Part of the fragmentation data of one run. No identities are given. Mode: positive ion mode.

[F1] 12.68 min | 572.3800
**++++ (70-100%)** 555.3666
**++ (10-30%)** 554.3570	512.4448
**+ (0-10%)** 537.2702	542.3662	431.3097	526.3356	415.2510	516.3256	387.3000	536.3908	563.2858

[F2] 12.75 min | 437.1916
**++++ (70-100%)** 405.1270	419.2454	404.1202
**+++ (30-70%)** 420.2803	353.1790	402.3028
**++ (10-30%)** 401.1074	418.3477	381.1389	210.1078	391.2263	403.1568
**+ (0-10%)** 367.1316	228.1384	377.2949	363.1818	347.1755	380.1507	428.5020	409.1833	335.1745	227.1291	399.1469	393.1838	303.1487	384.2954	349.1782	348.2532	395.1743	307.2419	421.0233	317.1634	333.2884	316.0403	323.1549	407.2426

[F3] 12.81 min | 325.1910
**++++ (70-100%)** 269.1098
**++ (10-30%)** 135.0134	307.1679
**+ (0-10%)** 173.0849	293.1287

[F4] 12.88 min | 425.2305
**++++ (70-100%)** 119.0370
**++ (10-30%)** 215.0515	275.1152	291.0959	161.0581	132.9897	408.3121
**+ (0-10%)** 187.0523	141.0025	233.0547	151.0163	171.0673	365.1111	390.3464	407.2259	91.0463	277.0489	383.2180	159.0681	249.0514	197.0527	203.0380

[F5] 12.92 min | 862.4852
**++++ (70-100%)** 845.4686	844.4963
**+++ (30-70%)** 677.5945	827.4435	816.5215
**++ (10-30%)** 775.5765	748.4536	771.4006	786.5581	802.4527	806.3235	764.6704	826.4094	818.5823	699.6398	789.3374	753.3591	726.4260	792.7772	817.4076	852.0717
**+ (0-10%)** 768.5256	655.5851	847.1374	711.8176	777.2114	785.8939	638.4901	747.4610	461.4056	613.2927	762.3957	650.2886	767.3630	781.3496	846.5251

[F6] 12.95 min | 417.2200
**++++ (70-100%)** 119.0216
**+++ (30-70%)** 120.0447	399.1998
**++ (10-30%)** 297.0827	296.0847	121.0229	400.2307	361.1106
**+ (0-10%)** 279.0693	126.9644	295.0692	381.2464	401.0125	288.2319	371.1418	133.0020	385.1994	278.0584	128.0216	277.0934	91.0104	281.0659	249.1451	289.2279	133.9750	280.0972	347.1835	357.2515	389.2647	343.1461	157.0107	398.2479	373.2210	299.1199	128.9688	375.2014

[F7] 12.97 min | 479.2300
**++++ (70-100%)** 461.1654	462.1560
**++ (10-30%)** 228.0342	227.0498	423.1658	405.1214	470.2827	409.2773
**+ (0-10%)** 443.2713	433.2247	419.2174	462.9876	361.1732	451.1895	344.1284	444.2481	345.2101	226.0647	379.2189	225.1633	385.0859	441.2700	213.0226	437.2932	365.3234	408.4377	291.1400	133.0590	353.1697	343.1775	416.2284	447.1006	360.3492	333.2699

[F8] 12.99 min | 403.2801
**++++ (70-100%)** 333.2027
**++ (10-30%)** 361.2460	385.2254
**+ (0-10%)** 357.1613	365.2178	347.1305	367.1761	270.2210	292.1616	291.1425	343.2053	386.2012	263.1457	222.0841

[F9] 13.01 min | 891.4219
**++++ (70-100%)** 873.3993	874.3748
**+++ (30-70%)** 831.4575
**++ (10-30%)** 856.3729	872.7648	855.6209	845.3747	861.3702	797.2677	835.5629	787.9279	821.4291	849.4268	848.6042	806.3218	782.3643	706.6274	591.2485	609.5749	558.0606	800.4354
**+ (0-10%)** 631.5390	776.9741	830.5409	818.5270	654.5208	790.6551	757.1843	755.2939	694.1531	754.2929	863.4012	606.4809	859.5081	784.5310	875.2779

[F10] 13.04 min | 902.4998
**++++ (70-100%)** 884.2520
**+++ (30-70%)** 885.4661	846.4286	872.5269
**++ (10-30%)** 815.5422	866.5128	717.6022	856.4437	283.0733	848.6588	849.4666	835.2626	860.4402	766.6286	761.5915	867.4302	735.4298	702.9662	839.5448	628.1985	833.4451	604.2742	655.2443	243.0716	601.2656	677.9074	307.3405	822.6342	845.4592	740.3040
**+ (0-10%)** 880.2837	704.4641	825.5699	809.1245	562.3477	457.1924

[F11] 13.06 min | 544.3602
**++++ (70-100%)** 526.3077	527.3306	514.3392
**+++ (30-70%)** 496.3094
**++ (10-30%)** 509.3076	471.2697
**+ (0-10%)** 527.9972	536.0373	508.3662	403.3343	513.4337	498.3239	500.4939	345.2709	484.3611	481.3448	305.2998	501.3668	488.2113	516.3683	483.3125	535.1429	415.2024	499.3289

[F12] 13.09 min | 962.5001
**++++ (70-100%)** 777.3993	493.2387
**++ (10-30%)** 945.4349
**+ (0-10%)** 944.3025	209.0201	737.3544

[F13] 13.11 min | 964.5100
**++++ (70-100%)** 779.4326
**+++ (30-70%)** 494.3132	778.4390	947.5318
**++ (10-30%)** 495.2752	493.2584	946.4630	929.5300
**+ (0-10%)** 777.5049	738.1072	832.9305	209.1377	938.2769	890.5883	343.2518	908.4312	539.0976	210.0215	942.0417

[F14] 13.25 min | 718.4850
**++++ (70-100%)** 701.4476
**+++ (30-70%)** 700.3445
**++ (10-30%)** 683.3546	658.2070	184.0125	577.5624
**+ (0-10%)** 682.5543	533.4699	709.6309	662.4171	618.2762	672.2496	415.2343	674.3113	627.3614	688.4368	680.5363	229.1468	675.2711	655.4440	235.0623	702.1224	624.3731	515.2890	309.3616	265.1649	620.4590	589.4178	519.3075	673.2313	702.9136	693.5176	528.2488	659.1478

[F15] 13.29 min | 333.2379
**++++ (70-100%)** 315.1773	233.1049
**+++ (30-70%)** 263.1001
**++ (10-30%)** 277.0954	314.2448	303.1897	287.1752	305.1613	297.1734	249.2170
**+ (0-10%)** 316.1757	251.1503	291.1144	259.0881	151.0783	276.1140	273.1486	227.0715	203.0746	289.1417	179.0763	191.1072	163.1404	231.1005	245.0957	221.0793	177.1561	275.2109	239.1354	235.1090	127.0201	189.0949	133.0775	119.0944	187.1301	269.1709

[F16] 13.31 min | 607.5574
**++++ (70-100%)** 590.3567
**+++ (30-70%)** 589.3354
**++ (10-30%)** 572.2950	353.1470	577.2840	561.3558
**+ (0-10%)** 352.2065	591.3856	499.0940	547.3312	395.1939	513.2432	407.2129	571.3669	265.2307	579.2316	501.2150	305.2567	365.2154	578.1558	533.3806	544.3357	266.1444	527.3965	551.2395	532.2816	366.2486	304.2663	537.3188	422.2252	393.1353	534.2637	313.2222	531.3541	473.2843	306.3190

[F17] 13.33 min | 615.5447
**++++ (70-100%)** 479.2431
**+++ (30-70%)** 598.2924	312.2246
**++ (10-30%)** 597.2433	433.3401	480.2357	304.2344	286.2508	555.3304
**+ (0-10%)** 585.2353	330.2561	356.2626	256.2351	580.2996	313.1995	311.2215	571.5518	559.2949

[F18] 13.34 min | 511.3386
**++++ (70-100%)** 493.2615
**+++ (30-70%)** 481.2886	455.2679	494.2225	315.2162
**++ (10-30%)** 465.3266	305.2039	227.0381	475.3370	502.1985	502.9451	438.3104	325.1683
**+ (0-10%)** 437.3041	467.3420	483.3894	479.3308	441.2864	135.0149	476.4216	456.2863	453.0813	451.2709	233.1414	377.2287	397.2519	480.2659	287.2206	341.3258	495.1457	429.3507	371.2290	425.2211	389.2748	469.2547	245.1266

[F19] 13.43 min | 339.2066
**++++ (70-100%)** 283.1443
**++ (10-30%)** 295.1573	321.2139	239.0991
**+ (0-10%)** 277.1530	303.2252	269.1142	279.1150	265.1473	253.1128	320.2326

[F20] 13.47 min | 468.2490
**++++ (70-100%)** 184.0535	450.3037	451.2265
**+ (0-10%)** 379.2663	449.5096	397.2348

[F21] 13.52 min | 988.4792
**++++ (70-100%)** 493.2440	519.2176	803.3814	971.4971
**++ (10-30%)** 928.6528	737.4730	970.4634
**+ (0-10%)** 569.2769	235.0802	927.7033	953.5649	209.0426	777.5182	736.7549

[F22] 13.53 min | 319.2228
**++++ (70-100%)** 249.0977
**++ (10-30%)** 221.0937	301.1454	291.1902
**+ (0-10%)** 263.0930	273.1505

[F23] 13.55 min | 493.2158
**++++ (70-100%)** 471.7863
**+++ (30-70%)** 475.2623	476.1953	325.1288	184.0041
**++ (10-30%)** 474.2697	209.0434	134.9848	477.0210	437.1765	457.2358	327.1325	493.2181	447.2241
**+ (0-10%)** 419.2352	423.1628	433.2273	430.6671	159.1085	184.9798	405.1361	484.2173	436.2809	207.0384	465.2899	357.1169	449.2692	455.3186	458.2032	239.1507	461.1896	285.1893	107.0700	381.2116	395.2164	418.3364

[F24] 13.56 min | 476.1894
**++++ (70-100%)** 371.1637
**+++ (30-70%)** 459.2250	353.1810	458.2453	367.1678	420.2040
**+ (0-10%)** 405.2379	419.2489	441.2265	430.2349	340.1961	342.0829	457.3132	119.0060	406.3002	339.2348	417.2332	438.2861	403.1817	347.1852	440.2533	404.3064	467.9503	296.9920	416.2511	446.3022	423.2615	326.1740	304.1463	402.1462	439.3731	413.2845	459.9538

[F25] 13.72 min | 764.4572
**++++ (70-100%)** 729.3561
**+++ (30-70%)** 271.0117
**++ (10-30%)** 747.4983	156.9742	704.4918	384.9991
**+ (0-10%)** 499.0327	229.0651	687.3560	403.2057	746.5762	517.3120	613.4287

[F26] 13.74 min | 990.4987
**++++ (70-100%)** 955.4567
**+ (0-10%)** 493.2319	777.4722	973.6011	805.5107	972.4321	787.4133	948.6300

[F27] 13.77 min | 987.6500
**++++ (70-100%)** 927.6593	970.6448
**++ (10-30%)** 926.8742
**+ (0-10%)** 969.6454	971.2560	925.5963	928.5101

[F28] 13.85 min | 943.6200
**++++ (70-100%)** 926.5939	883.5905
**++ (10-30%)** 882.7610
**+ (0-10%)** 884.2292	927.5773

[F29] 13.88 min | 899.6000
**++++ (70-100%)** 839.5967	882.5995
**++ (10-30%)** 838.7479
**+ (0-10%)** 881.6381

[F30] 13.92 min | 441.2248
**++++ (70-100%)** 119.0426
**+++ (30-70%)** 321.1021
**++ (10-30%)** 243.0665	423.2831
**+ (0-10%)** 367.2034	424.2927	145.0719	397.1861	133.0232	171.0133	385.1955	381.2116	405.2915	395.2029	422.2480	305.0901	315.1526	279.1129

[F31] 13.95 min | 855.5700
**++++ (70-100%)** 795.5370	838.5509
**+++ (30-70%)** 837.5779
**++ (10-30%)** 794.5804
**+ (0-10%)** 796.1784	793.6283	839.4221	291.1852

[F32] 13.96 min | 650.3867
**++++ (70-100%)** 633.3430
**+++ (30-70%)** 615.3516	577.3013
**++ (10-30%)** 559.2869
**+ (0-10%)** 632.4974	650.3845	634.2145	604.3719

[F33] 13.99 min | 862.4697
**++++ (70-100%)** 827.4342
**+ (0-10%)** 844.4390	845.4435	677.5361	775.6176	726.5114	799.4401

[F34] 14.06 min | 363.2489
**++++ (70-100%)** 303.2200
**++ (10-30%)** 293.1471	331.1914	345.1947
**+ (0-10%)** 263.1487	233.1006	307.0792

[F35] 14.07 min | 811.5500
**++++ (70-100%)** 794.5269	751.5249
**+++ (30-70%)** 793.5983
**+ (0-10%)** 750.5701	795.2015	752.1971	749.6199

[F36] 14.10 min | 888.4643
**++++ (70-100%)** 493.2480	777.4155
**+++ (30-70%)** 703.3763
**++ (10-30%)** 737.3466	871.4845	419.2311
**+ (0-10%)** 569.2712	870.7216	494.0562

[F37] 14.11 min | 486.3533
**++++ (70-100%)** 386.2129
**+++ (30-70%)** 121.0281	385.2082	393.1105
**++ (10-30%)** 105.0331	456.2910	270.2783	450.3247
**+ (0-10%)** 323.2571	304.2855	326.1407	409.1043	292.1943	298.6952	214.9127	367.1954	199.9724	198.9010	365.7832	105.1263	94.9443	110.0835

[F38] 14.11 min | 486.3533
**++++ (70-100%)** 399.2598
**++ (10-30%)** 469.2888	386.2161	468.2789	385.2460	450.3444
**+ (0-10%)** 413.1559	387.2487	292.1765	323.3450	477.4606	456.4171	467.2852	440.3140	336.3212	451.3132	304.2464	380.3578	398.3434	360.3797	397.2559

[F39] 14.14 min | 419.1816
**++++ (70-100%)** 383.1913	419.1780	135.0309	401.2302
**+++ (30-70%)** 345.2307	363.1512	349.3217
**++ (10-30%)** 317.1329	402.2423	375.2645	400.2634	288.2588	373.1909
**+ (0-10%)** 267.2222	348.2824	325.1727	410.8441	107.0095	303.2743	333.1106	374.2900	391.2517	275.0303	372.3073	305.2531	304.3279	269.1823	319.2520	362.2568	289.3144	403.0613	265.2428	361.2955	359.2862	389.3077	347.2615

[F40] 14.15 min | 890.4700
**++++ (70-100%)** 779.4232	494.2934
**+++ (30-70%)** 705.4006	495.2582	493.2941	739.3773	873.4808
**++ (10-30%)** 778.4447	855.5793	738.3708	704.4094	872.5470
**+ (0-10%)** 420.2116	571.3017	419.2792	703.4346	570.2610	737.2546	421.2917	803.6212	777.3323	799.4829	209.1181	837.4526

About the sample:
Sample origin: Homo sapiens
Mass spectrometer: LTQ Orbitrap Velos
Preparation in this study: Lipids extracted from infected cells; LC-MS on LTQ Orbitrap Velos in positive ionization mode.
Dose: MOI 5
Time: 12 h post-infection
Method: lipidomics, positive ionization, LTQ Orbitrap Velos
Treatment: mock infection
Strain: 2B4
Material: cells
Data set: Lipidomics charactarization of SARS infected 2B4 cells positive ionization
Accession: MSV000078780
